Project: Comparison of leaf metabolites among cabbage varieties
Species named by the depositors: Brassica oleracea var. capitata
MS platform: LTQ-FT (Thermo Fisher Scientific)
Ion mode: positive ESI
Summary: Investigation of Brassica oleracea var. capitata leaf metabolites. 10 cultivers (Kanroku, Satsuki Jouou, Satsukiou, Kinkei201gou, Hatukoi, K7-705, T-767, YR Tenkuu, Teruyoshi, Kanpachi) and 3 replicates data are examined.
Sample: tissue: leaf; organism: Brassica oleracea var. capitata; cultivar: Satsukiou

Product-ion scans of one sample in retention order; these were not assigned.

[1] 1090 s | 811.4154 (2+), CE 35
(736.668,100%) (680.123,47%) (737.468,23%) (788.203,16%) (1165.626,12%) (722.680,11%) (1164.474,9%) (680.966,9%) (1065.405,8%) (1222.561,8%) (1221.532,7%) (789.081,6%) (801.814,6%) (1066.484,6%)

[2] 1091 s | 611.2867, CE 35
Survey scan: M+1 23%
(398.257,100%) (449.250,94%) (397.248,43%) (448.263,41%) (578.225,29%) (450.305,28%) (399.260,23%) (195.120,14%) (579.312,12%) (437.222,12%) (366.238,10%) (369.235,9%) (436.221,7%) (368.230,7%)

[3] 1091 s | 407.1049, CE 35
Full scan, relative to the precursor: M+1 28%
(259.136,100%) (277.980,79%) (220.978,25%) (261.088,22%) (260.156,19%) (332.153,11%) (179.143,6%) (175.075,5%) (388.109,5%) (244.049,4%)

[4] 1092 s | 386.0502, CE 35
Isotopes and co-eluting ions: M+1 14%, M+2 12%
(257.008,100%) (311.024,11%) (239.896,9%) (209.094,9%)

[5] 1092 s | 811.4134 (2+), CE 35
(737.004,100%) (736.296,76%) (680.102,75%) (788.083,28%) (1164.578,24%) (722.638,21%) (666.012,19%) (1165.556,16%) (680.954,12%) (793.601,11%) (1065.455,9%) (1221.623,9%) (801.739,8%) (1222.643,7%)

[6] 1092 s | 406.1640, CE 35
(259.089,100%)

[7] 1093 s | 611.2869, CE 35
(449.223,100%) (398.280,97%) (397.274,48%) (448.265,48%) (578.251,36%) (450.273,28%) (399.349,24%) (195.136,17%) (437.224,14%) (579.307,12%) (366.195,12%) (369.274,9%) (368.249,7%) (365.245,7%)

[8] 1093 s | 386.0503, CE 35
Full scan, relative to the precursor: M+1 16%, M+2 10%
(256.997,100%) (310.974,10%) (209.059,9%) (239.929,8%)

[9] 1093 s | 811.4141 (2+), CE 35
(736.629,100%) (680.471,33%) (737.479,25%) (679.824,25%) (788.365,23%) (1165.529,17%) (1164.530,14%) (722.601,13%) (666.501,11%) (1065.436,7%) (665.837,7%) (793.999,6%) (793.229,6%) (1222.583,6%)

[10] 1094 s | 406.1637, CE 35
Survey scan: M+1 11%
(259.116,100%) (388.192,4%)

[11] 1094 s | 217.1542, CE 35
(200.148,100%) (88.202,32%) (171.120,9%) (172.135,5%)

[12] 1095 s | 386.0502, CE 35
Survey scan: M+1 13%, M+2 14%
(256.999,100%) (311.088,12%) (239.946,9%) (209.015,8%)
